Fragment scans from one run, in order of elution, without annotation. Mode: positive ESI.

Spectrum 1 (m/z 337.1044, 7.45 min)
126.056 51
133.105 49
135.078 76
136.114 54
139.021 51
149.136 49
177.002 48
181.105 51
203.080 53
228.088 51
293.170 103
335.125 53
335.176 56
337.106 999

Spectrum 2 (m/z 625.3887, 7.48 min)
155.962 48
235.169 68
243.117 60
317.172 57
333.167 105
337.107 77
337.229 47
341.251 45
365.133 144
366.143 84
382.743 44
480.188 53
500.872 48
625.391 999

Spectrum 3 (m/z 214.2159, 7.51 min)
104.879 76
115.054 106
121.012 73
132.958 93
139.018 55
150.966 67
158.151 49
177.165 72
187.109 69
192.082 74
205.079 80
212.053 106
212.119 52
214.218 999

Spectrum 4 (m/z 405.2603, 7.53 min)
133.071 69
147.128 73
196.182 61
211.167 63
212.174 117
217.158 66
236.129 70
249.186 73
300.179 69
308.205 73
343.113 73
389.179 66
402.334 89
405.262 999

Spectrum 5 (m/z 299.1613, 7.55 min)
164.920 34
169.161 33
201.074 25
257.150 43
257.248 27
259.165 24
261.188 42
275.164 26
277.162 33
282.277 44
293.231 31
297.192 33
297.300 44
299.163 999

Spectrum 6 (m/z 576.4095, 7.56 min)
211.173 59
233.188 74
239.084 59
269.207 66
299.163 999
300.167 130
301.141 659
317.171 75
368.239 59
437.256 88
559.385 82
560.383 71
573.340 61
576.410 186

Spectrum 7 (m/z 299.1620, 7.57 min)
107.089 19
130.996 21
149.129 22
156.975 19
171.085 20
179.053 22
183.137 23
191.138 20
223.997 20
250.066 20
257.147 59
282.281 35
297.187 39
299.163 999

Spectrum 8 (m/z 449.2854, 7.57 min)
148.116 67
156.081 53
171.099 207
172.067 56
172.112 60
173.078 86
184.074 60
188.101 64
217.155 51
235.165 86
260.180 74
337.168 111
417.298 60
449.287 999

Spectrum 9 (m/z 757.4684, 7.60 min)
184.073 49
214.113 72
337.096 67
343.061 73
353.158 78
362.250 56
385.059 73
482.252 77
550.887 58
754.529 80
757.469 999

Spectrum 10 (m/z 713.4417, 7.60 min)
172.877 52
231.032 53
333.169 70
337.114 51
365.142 37
367.196 40
469.747 55
708.741 64
710.282 39
711.254 39
713.443 999

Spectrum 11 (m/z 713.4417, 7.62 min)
184.076 45
243.021 32
339.120 32
359.181 33
441.294 39
478.325 27
547.321 27
710.488 25
711.388 25
713.444 999

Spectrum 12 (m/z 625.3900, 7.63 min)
133.086 23
184.072 49
185.086 21
191.066 20
199.096 25
325.137 25
333.164 22
334.183 23
361.252 23
373.242 25
382.775 24
499.240 21
622.433 24
625.392 999

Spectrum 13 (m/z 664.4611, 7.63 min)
121.065 142
233.185 229
239.090 106
259.247 108
277.216 137
315.167 139
333.181 158
365.140 117
367.129 117
407.184 148
428.220 112
647.431 214
648.441 119
664.460 999

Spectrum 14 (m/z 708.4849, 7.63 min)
121.069 187
184.070 162
337.097 114
338.094 132
365.136 484
564.911 180
590.401 187
673.715 184
691.451 123
708.485 999

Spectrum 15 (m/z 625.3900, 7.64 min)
163.025 11
166.096 12
184.077 18
302.147 12
329.206 13
333.169 18
337.111 17
349.168 12
351.200 14
365.137 22
377.679 12
605.413 12
622.440 17
625.392 999

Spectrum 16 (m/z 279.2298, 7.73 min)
121.030 40
149.023 999
150.027 55
151.030 52
167.036 65
221.122 96
263.234 42
277.180 131
277.213 45
277.251 50
279.234 130

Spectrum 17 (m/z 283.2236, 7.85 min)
121.098 112
150.024 128
177.168 120
181.159 91
205.016 107
263.191 87
263.238 222
264.248 82
265.249 103
272.178 90
281.152 124
281.212 118
281.266 94
283.225 999

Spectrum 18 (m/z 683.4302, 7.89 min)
108.084 74
184.078 81
293.207 105
325.273 69
353.195 81
361.129 74
371.178 98
371.245 124
373.190 77
544.360 77
554.035 77
679.461 133
680.456 134
683.430 999

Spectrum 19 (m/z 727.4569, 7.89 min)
184.077 116
301.147 83
337.094 55
353.161 85
416.238 54
416.355 116
419.183 58
420.182 66
421.215 59
572.209 82
727.457 999

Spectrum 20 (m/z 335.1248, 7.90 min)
150.062 34
157.101 37
237.007 30
267.087 46
277.224 50
291.229 28
293.167 55
295.230 43
317.211 110
333.167 297
333.235 30
335.126 999

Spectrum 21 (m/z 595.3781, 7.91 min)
247.156 94
282.107 92
283.224 160
301.139 483
315.194 167
319.184 112
319.225 197
321.184 114
335.120 156
337.105 185
509.277 95
520.371 91
593.417 128
595.379 999

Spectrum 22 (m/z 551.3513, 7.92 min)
163.076 84
171.005 86
207.123 81
273.153 112
273.186 110
292.237 78
301.139 295
302.146 112
331.321 78
385.281 81
427.258 85
465.210 88
548.379 81
551.355 999

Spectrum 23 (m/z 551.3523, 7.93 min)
124.998 100
184.074 85
185.055 82
209.194 150
273.190 111
275.158 99
277.215 118
301.143 342
302.146 170
315.190 122
388.218 86
548.374 129
549.377 91
551.353 999

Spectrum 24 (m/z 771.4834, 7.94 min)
184.075 165
353.297 60
384.266 78
390.336 141
433.239 59
493.239 81
559.558 78
771.484 999

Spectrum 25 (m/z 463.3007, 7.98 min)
135.077 57
142.059 50
156.080 68
205.917 58
209.191 79
231.171 98
253.210 75
257.189 62
266.121 50
295.155 61
323.151 61
351.141 56
461.265 60
463.303 999

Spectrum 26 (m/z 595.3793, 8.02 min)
142.059 54
184.074 55
257.135 25
301.142 46
309.276 28
319.170 27
321.253 25
335.158 38
337.102 37
373.340 25
413.217 25
592.367 30
592.441 26
595.382 999

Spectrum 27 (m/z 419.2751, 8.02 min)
137.056 85
151.078 87
163.077 78
184.077 95
187.150 70
201.131 60
209.191 699
210.192 178
293.138 78
298.145 70
399.325 94
416.352 201
417.358 199
419.277 999

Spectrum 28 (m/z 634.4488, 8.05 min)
121.063 328
184.072 350
201.122 204
247.205 386
291.229 227
333.168 195
337.102 315
397.204 227
424.218 214
530.391 208
535.303 208
537.214 201
617.430 367
634.451 999

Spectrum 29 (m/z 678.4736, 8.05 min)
133.090 141
184.072 135
231.173 93
337.109 145
357.158 96
365.135 295
377.210 126
401.239 93
404.353 204
410.170 130
419.183 141
467.221 150
661.453 176
678.478 999

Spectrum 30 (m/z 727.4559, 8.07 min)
184.071 46
214.117 25
248.211 20
332.232 16
337.098 35
399.335 29
416.357 19
417.273 26
419.184 20
705.479 31
707.502 17
723.513 32
724.914 32
727.459 999

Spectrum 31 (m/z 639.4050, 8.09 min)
172.068 9
184.074 11
199.098 9
209.186 10
243.111 9
287.142 9
333.167 18
337.099 29
365.138 13
433.761 8
553.293 12
554.290 13
636.447 9
639.408 999

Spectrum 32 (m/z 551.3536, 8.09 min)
145.039 15
184.074 14
186.087 32
193.200 16
215.090 15
232.000 14
243.120 16
275.157 15
287.149 14
293.161 16
301.147 29
425.216 14
465.246 18
551.356 999

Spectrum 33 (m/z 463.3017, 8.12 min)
111.039 68
156.074 39
186.087 59
209.189 49
210.194 36
245.180 23
253.221 22
266.173 23
337.167 23
377.189 25
401.164 26
433.698 20
461.313 21
463.302 999

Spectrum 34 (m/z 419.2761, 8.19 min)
112.051 22
113.093 18
125.000 27
142.060 30
151.071 18
163.078 35
164.080 19
171.066 28
209.190 161
210.191 31
223.204 18
293.136 34
416.356 36
419.278 999

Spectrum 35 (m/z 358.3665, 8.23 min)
106.089 132
129.057 80
163.070 116
173.099 83
197.139 87
200.100 87
211.124 106
270.151 86
315.236 86
320.297 85
321.237 83
340.356 87
356.236 118
358.368 999

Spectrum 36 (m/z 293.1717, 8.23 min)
108.083 129
112.076 132
126.091 216
140.106 127
154.120 175
161.093 157
181.046 163
203.114 126
234.222 180
237.220 198
238.216 136
252.228 165
276.266 179
293.171 999

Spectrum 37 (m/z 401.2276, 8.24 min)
131.050 289
133.064 176
145.063 299
147.077 245
159.084 266
163.075 999
165.091 369
173.093 268
177.096 686
249.189 155
387.332 539
399.238 308
399.302 212
401.228 500

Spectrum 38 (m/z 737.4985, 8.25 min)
168.080 76
184.074 125
309.197 61
337.114 61
369.165 42
420.274 46
429.258 43
435.215 48
451.250 55
467.294 39
577.373 40
735.617 81
737.502 999

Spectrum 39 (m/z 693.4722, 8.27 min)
141.090 60
173.139 65
184.071 51
209.192 68
262.753 59
331.236 48
333.168 66
337.101 69
365.133 73
365.242 83
382.215 60
414.362 59
595.036 62
693.475 999

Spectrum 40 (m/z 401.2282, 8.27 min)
133.064 194
145.064 219
151.075 254
159.078 221
163.075 999
165.088 208
177.090 464
223.202 227
299.166 203
387.327 319
399.222 491
399.238 362
399.254 286
401.233 346

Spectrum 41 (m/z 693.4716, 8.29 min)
184.074 56
186.118 72
209.194 62
261.015 63
263.101 65
300.127 62
337.106 78
399.237 66
404.354 49
409.267 69
409.301 63
413.135 56
691.450 70
693.476 999

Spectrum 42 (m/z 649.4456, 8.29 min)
184.071 100
337.102 228
338.108 46
350.133 54
361.271 54
363.146 46
373.227 46
406.173 53
439.275 62
463.891 53
535.902 54
549.402 54
569.843 51
649.448 999

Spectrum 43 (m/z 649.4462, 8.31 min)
184.071 121
223.200 123
323.251 84
333.173 120
337.107 178
338.103 81
341.262 167
350.181 84
365.126 57
371.219 50
499.814 67
519.847 72
540.853 75
649.449 999

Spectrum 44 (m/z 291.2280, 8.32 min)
109.102 576
112.113 500
126.084 653
149.131 500
212.165 530
219.103 592
227.131 546
234.226 576
235.134 730
237.120 515
253.148 500
275.238 692
289.217 500
291.231 999

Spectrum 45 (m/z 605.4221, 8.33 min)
155.060 51
184.074 142
297.242 210
298.243 53
301.151 56
311.266 52
321.242 56
322.247 52
323.254 86
334.177 51
337.107 59
349.177 54
602.340 52
605.422 999

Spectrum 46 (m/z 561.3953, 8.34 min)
120.034 36
184.069 50
223.206 34
261.134 33
275.259 34
277.149 38
297.237 112
303.198 36
309.265 54
312.267 38
323.258 51
337.107 41
527.227 38
561.399 999

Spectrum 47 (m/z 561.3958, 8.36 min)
155.069 50
223.206 90
235.088 54
256.265 47
261.220 45
265.159 52
291.203 47
297.237 154
298.248 72
309.274 70
323.256 59
333.163 72
462.701 50
561.395 999

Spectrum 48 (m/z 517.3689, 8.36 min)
184.075 54
223.206 124
292.263 44
293.246 85
297.187 46
297.240 999
298.243 145
309.279 55
515.393 47
517.371 715

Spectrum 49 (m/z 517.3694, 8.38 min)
223.205 206
292.263 43
293.175 42
293.246 86
294.276 61
295.258 59
297.240 999
298.244 118
517.371 730

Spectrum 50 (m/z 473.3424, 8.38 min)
223.206 68
239.203 48
245.187 195
246.197 50
249.183 114
250.218 50
251.198 110
253.150 58
253.216 99
254.215 60
264.981 49
471.260 49
471.326 47
473.344 999

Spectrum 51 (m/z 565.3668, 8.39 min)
113.101 91
126.063 85
223.206 184
297.243 457
298.249 87
313.270 105
324.213 83
343.224 145
345.222 132
411.779 86
471.197 87
562.398 101
563.361 138
565.371 999

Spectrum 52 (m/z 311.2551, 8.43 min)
108.094 83
153.054 123
167.018 76
207.131 84
209.117 199
237.111 441
255.123 200
291.270 96
295.186 79
309.131 81
309.206 189
309.241 189
309.278 248
311.255 999

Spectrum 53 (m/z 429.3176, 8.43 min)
109.062 80
131.092 80
153.139 79
163.154 95
177.090 106
201.127 90
209.191 210
223.205 679
224.211 76
255.202 79
271.157 91
337.258 79
392.331 101
429.317 999

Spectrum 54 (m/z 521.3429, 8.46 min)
223.205 65
235.201 64
297.240 999
298.243 228
299.249 64
301.144 58
521.345 366

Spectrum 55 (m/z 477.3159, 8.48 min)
171.122 60
183.136 252
223.206 84
239.200 999
240.202 147
245.192 60
255.107 55
257.198 65
261.082 67
283.220 59
294.292 66
358.118 51
365.040 59
477.318 346

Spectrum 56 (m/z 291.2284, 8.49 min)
89.059 328
107.076 712
126.089 435
235.170 425
249.187 343
251.133 359
259.183 435
268.188 538
273.220 528
275.255 645
280.719 318
289.180 312
289.217 625
291.230 999

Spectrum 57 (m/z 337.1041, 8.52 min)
141.012 62
151.039 71
250.141 69
279.232 56
293.173 62
309.282 75
320.293 64
321.236 51
321.275 61
324.260 61
335.130 75
335.185 71
335.296 56
337.105 999

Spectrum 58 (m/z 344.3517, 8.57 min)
106.092 68
112.088 71
153.173 66
163.078 75
189.057 71
267.161 66
267.263 106
269.190 68
285.155 67
305.199 71
326.347 55
342.269 130
344.352 999

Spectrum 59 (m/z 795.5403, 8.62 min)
125.009 84
166.066 77
168.084 101
184.074 999
185.076 95
337.107 71
340.194 75
418.353 151
419.375 63
700.489 74
791.654 97
793.591 75
793.653 89
795.546 727

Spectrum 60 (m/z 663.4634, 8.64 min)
121.102 76
131.069 86
184.076 195
193.117 77
311.254 337
312.261 114
313.261 52
344.354 130
355.281 84
373.279 86
377.230 96
387.252 65
388.244 70
663.464 999

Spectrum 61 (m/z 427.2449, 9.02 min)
95.088 70
109.104 89
136.034 89
163.081 86
167.104 142
189.097 82
191.067 116
219.211 80
237.226 166
331.379 84
363.324 74
373.683 94
425.352 87
427.246 999

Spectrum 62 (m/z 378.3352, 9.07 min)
135.118 60
140.081 122
153.088 180
161.139 88
274.209 75
288.074 79
337.193 52
356.153 57
361.316 52
376.286 54
378.339 999

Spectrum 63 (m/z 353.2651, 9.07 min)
163.144 66
198.185 72
268.266 61
295.281 58
303.302 79
313.291 99
321.315 198
331.303 197
332.302 68
333.281 86
338.342 999
339.342 93
351.236 137
353.264 169

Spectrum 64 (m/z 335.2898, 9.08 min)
95.074 126
195.065 108
224.130 381
279.238 115
289.250 141
304.758 123
317.290 86
321.319 160
322.201 121
333.167 999
333.237 205
333.277 218
333.331 162
335.290 166

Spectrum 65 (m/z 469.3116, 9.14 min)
125.131 54
151.149 53
183.064 52
235.167 75
237.223 362
238.221 62
251.235 58
259.200 84
279.161 57
333.089 57
440.338 62
442.109 53
449.375 61
469.314 999

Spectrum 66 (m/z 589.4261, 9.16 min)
187.093 108
296.883 81
301.134 90
332.226 80
333.165 165
337.103 84
337.272 112
337.305 89
338.316 115
343.263 123
369.266 89
411.367 167
414.767 81
589.428 999

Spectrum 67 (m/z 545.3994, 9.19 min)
119.084 48
157.064 60
251.233 81
261.220 58
266.216 61
289.216 88
294.286 96
295.265 111
297.232 90
301.138 79
311.255 71
531.288 59
543.281 61
545.402 999

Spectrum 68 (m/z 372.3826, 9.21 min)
122.059 68
206.111 80
249.228 63
273.212 63
294.257 84
319.255 76
330.241 57
333.235 68
353.250 73
354.332 57
355.302 136
370.208 49
370.303 127
372.383 999

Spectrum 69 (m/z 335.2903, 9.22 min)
135.118 104
161.101 98
161.132 100
287.232 152
292.737 134
293.166 129
297.157 119
299.257 100
315.223 150
315.263 194
319.290 121
333.169 999
333.244 150
333.279 444

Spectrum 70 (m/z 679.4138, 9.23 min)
184.076 218
301.171 126
333.166 81
337.101 142
337.266 117
360.722 87
361.228 88
414.266 80
421.259 111
421.780 87
427.244 100
429.255 77
677.479 135
679.419 999

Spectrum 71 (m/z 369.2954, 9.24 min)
108.088 120
184.074 107
187.129 120
194.098 113
228.163 124
257.105 111
279.233 97
289.213 97
330.253 168
349.310 92
350.323 101
354.277 139
367.251 90
369.300 999

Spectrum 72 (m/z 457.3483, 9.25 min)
112.090 43
130.987 47
184.077 37
209.189 125
229.086 44
233.189 41
251.237 207
252.241 37
363.268 41
438.274 43
454.299 53
457.350 999

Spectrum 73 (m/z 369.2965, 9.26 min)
99.039 110
122.097 71
135.114 157
136.118 68
168.076 59
184.074 116
191.142 93
251.237 59
272.342 92
273.223 75
280.123 93
354.325 69
367.257 57
369.298 999

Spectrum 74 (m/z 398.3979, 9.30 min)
127.070 67
135.045 103
153.055 154
162.137 68
171.066 211
193.164 71
210.114 58
256.036 71
287.199 58
358.315 73
363.303 89
379.367 60
396.257 108
398.401 999

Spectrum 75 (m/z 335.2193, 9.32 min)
118.053 46
139.147 52
168.030 56
223.094 47
224.098 52
224.134 69
251.237 60
252.209 48
277.222 77
297.198 51
317.283 62
333.167 475
333.271 148
335.220 999

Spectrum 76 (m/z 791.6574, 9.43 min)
125.000 52
168.081 70
184.074 999
185.077 70
204.083 49
505.328 50
791.658 155

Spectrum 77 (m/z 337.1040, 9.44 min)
103.015 82
149.024 159
151.891 73
205.124 73
293.170 116
317.276 82
319.265 101
319.300 88
334.169 109
335.176 119
335.218 122
335.259 111
335.292 150
337.104 999

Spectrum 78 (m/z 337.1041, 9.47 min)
149.028 71
153.094 77
217.159 79
265.257 58
279.230 56
293.166 86
319.293 65
321.292 72
334.163 55
335.181 50
335.222 139
335.254 238
335.296 174
337.103 999

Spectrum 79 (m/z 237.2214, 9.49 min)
109.100 113
111.081 158
121.100 91
123.079 90
123.116 150
124.079 90
149.131 85
151.144 88
179.107 104
183.140 111
219.219 110
235.171 117
235.206 72
237.222 999

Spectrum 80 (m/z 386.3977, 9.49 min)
107.087 86
184.078 130
240.192 90
316.778 72
343.218 54
343.256 95
345.242 66
349.353 66
384.233 53
384.298 87
384.380 122
386.399 999

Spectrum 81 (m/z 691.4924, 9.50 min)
124.999 84
184.073 126
186.128 82
233.222 87
335.128 83
340.248 111
386.399 97
399.396 86
415.824 86
530.413 84
543.324 98
688.415 167
689.429 131
691.495 999

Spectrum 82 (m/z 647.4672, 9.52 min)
102.046 76
184.076 64
311.251 54
337.106 250
338.107 174
353.267 42
533.873 63
550.437 63
562.401 42
571.386 46
645.522 64
647.470 999

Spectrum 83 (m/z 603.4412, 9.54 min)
105.037 72
107.090 83
203.062 72
229.143 72
246.157 67
256.122 111
274.146 97
292.156 102
301.140 101
337.106 77
338.105 55
491.225 99
600.720 75
603.443 999

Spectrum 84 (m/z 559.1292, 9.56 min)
112.048 80
129.007 86
184.073 84
227.037 127
228.183 92
233.176 77
277.148 89
284.050 85
321.201 98
365.188 80
373.097 139
395.212 82
549.810 81
559.128 999

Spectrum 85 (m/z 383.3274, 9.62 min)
121.103 511
127.110 472
149.027 855
161.129 999
175.157 480
184.070 728
228.139 480
321.323 584
341.244 519
365.310 871
366.383 472
368.387 616
374.299 736
381.298 743

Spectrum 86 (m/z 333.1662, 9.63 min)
121.109 45
147.079 69
149.060 115
303.233 109
317.288 59
331.148 59
331.186 52
331.263 76
333.167 999

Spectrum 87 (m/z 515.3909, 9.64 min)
113.053 55
184.080 93
223.092 52
239.241 120
249.225 48
251.238 75
257.223 47
257.246 120
279.085 58
287.238 136
305.250 58
307.215 48
311.176 54
515.392 999

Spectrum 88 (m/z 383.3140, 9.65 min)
149.021 75
184.072 254
216.191 102
234.192 108
252.172 81
280.263 134
313.208 86
345.252 140
363.306 75
363.366 64
368.396 124
381.133 69
381.303 224
383.314 999

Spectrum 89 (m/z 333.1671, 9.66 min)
105.032 40
121.065 62
134.106 60
141.092 71
149.060 101
175.070 78
193.167 58
292.233 44
303.231 45
313.251 88
331.225 65
331.263 44
333.167 999

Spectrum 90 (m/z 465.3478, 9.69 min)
95.083 82
111.120 100
149.095 66
166.174 71
227.238 999
228.242 183
237.217 141
239.235 288
240.236 100
290.079 73
306.211 93
361.345 96
445.369 77
465.354 203

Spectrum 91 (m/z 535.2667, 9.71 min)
184.074 92
273.213 81
433.202 76
435.256 74
447.219 144
461.248 149
463.219 83
475.297 76
506.233 117
507.278 158
508.273 79
516.240 81
533.260 108
535.268 999

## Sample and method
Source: Tunicata
Instrument: Bruker Maxis qTOF
Preparation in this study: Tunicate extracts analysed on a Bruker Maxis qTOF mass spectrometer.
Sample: material: tunicate extract; setting: South Africa marine collection; method: Bruker Maxis qTOF
Data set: South African Tunicate Collection
Accession: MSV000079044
